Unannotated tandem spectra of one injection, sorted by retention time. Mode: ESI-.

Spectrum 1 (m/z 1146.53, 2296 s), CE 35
mz,intensity
1100.10,100

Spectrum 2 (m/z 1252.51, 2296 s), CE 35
mz,intensity
870.30,11
900.35,9
1032.26,100
1033.37,37

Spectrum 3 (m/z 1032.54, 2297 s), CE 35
mz,intensity
576.32,14
577.36,7
672.14,15
673.25,11
738.29,19
739.27,14
870.33,100
871.38,87
900.33,71
901.34,63

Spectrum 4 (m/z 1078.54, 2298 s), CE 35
mz,intensity
1032.28,100

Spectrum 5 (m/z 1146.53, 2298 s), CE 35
mz,intensity
1041.32,5
1098.23,5
1100.10,100

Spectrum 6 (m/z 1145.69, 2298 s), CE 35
mz,intensity
1041.24,7
1096.42,4
1097.37,39
1098.20,100
1099.16,38
1100.15,21

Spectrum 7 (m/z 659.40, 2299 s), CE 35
mz,intensity
597.24,7
598.35,4
599.35,100
600.44,31

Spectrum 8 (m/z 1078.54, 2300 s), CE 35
mz,intensity
1030.26,7
1032.21,100

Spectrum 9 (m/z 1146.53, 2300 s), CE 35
mz,intensity
1041.19,9
1098.23,13
1100.09,100

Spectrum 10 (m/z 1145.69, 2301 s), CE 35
mz,intensity
1097.34,32
1098.15,100
1099.14,47
1100.18,8

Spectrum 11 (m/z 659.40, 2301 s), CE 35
mz,intensity
597.20,7
599.28,100
600.22,36
615.17,4

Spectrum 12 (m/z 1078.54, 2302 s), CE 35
mz,intensity
1030.22,13
1032.16,100

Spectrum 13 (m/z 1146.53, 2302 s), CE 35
mz,intensity
1041.21,15
1098.24,29
1099.39,28
1100.21,100

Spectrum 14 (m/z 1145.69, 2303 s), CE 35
mz,intensity
1041.29,4
1097.53,25
1098.23,100
1099.19,45
1100.10,4

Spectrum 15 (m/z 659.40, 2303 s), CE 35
mz,intensity
597.21,7
599.32,100
600.36,37
615.18,6

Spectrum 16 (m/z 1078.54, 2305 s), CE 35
mz,intensity
1030.29,25
1031.38,19
1032.26,100

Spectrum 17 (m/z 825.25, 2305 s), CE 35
mz,intensity
300.02,10
301.12,5
591.13,7
609.11,8
723.12,69
724.16,20
741.09,100
742.07,31

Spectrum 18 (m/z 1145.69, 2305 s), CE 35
mz,intensity
1041.19,6
1097.43,13
1098.22,100
1099.19,42

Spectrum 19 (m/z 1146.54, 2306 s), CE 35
mz,intensity
1041.15,23
1081.49,5
1098.23,32
1099.15,21
1100.16,100

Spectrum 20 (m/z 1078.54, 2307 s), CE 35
mz,intensity
1030.26,25
1031.51,23
1032.30,100

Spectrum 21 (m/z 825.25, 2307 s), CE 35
mz,intensity
300.01,10
300.99,8
591.04,6
609.12,6
723.05,67
724.15,22
741.04,100
742.08,30

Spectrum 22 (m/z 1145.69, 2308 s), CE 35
mz,intensity
1041.25,9
1081.29,4
1098.06,100
1099.21,42

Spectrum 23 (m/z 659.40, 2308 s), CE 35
mz,intensity
599.32,100
600.28,35

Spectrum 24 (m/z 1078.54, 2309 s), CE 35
mz,intensity
1030.32,17
1031.46,13
1032.27,100

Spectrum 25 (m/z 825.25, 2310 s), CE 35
mz,intensity
300.04,10
300.96,7
591.04,8
609.21,7
723.10,65
724.06,20
741.08,100
742.15,39

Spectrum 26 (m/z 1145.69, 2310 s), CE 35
mz,intensity
1041.11,23
1097.56,34
1098.20,100
1099.26,42
1100.39,7

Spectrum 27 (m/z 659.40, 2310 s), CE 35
mz,intensity
599.25,100
600.26,36

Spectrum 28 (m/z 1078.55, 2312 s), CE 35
mz,intensity
1030.28,9
1031.59,11
1032.27,100

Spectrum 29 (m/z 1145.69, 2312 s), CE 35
mz,intensity
1041.25,40
1081.56,7
1097.61,34
1098.29,100
1099.13,48

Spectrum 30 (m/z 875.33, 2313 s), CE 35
mz,intensity
668.18,10
710.04,23
727.81,100
828.73,84

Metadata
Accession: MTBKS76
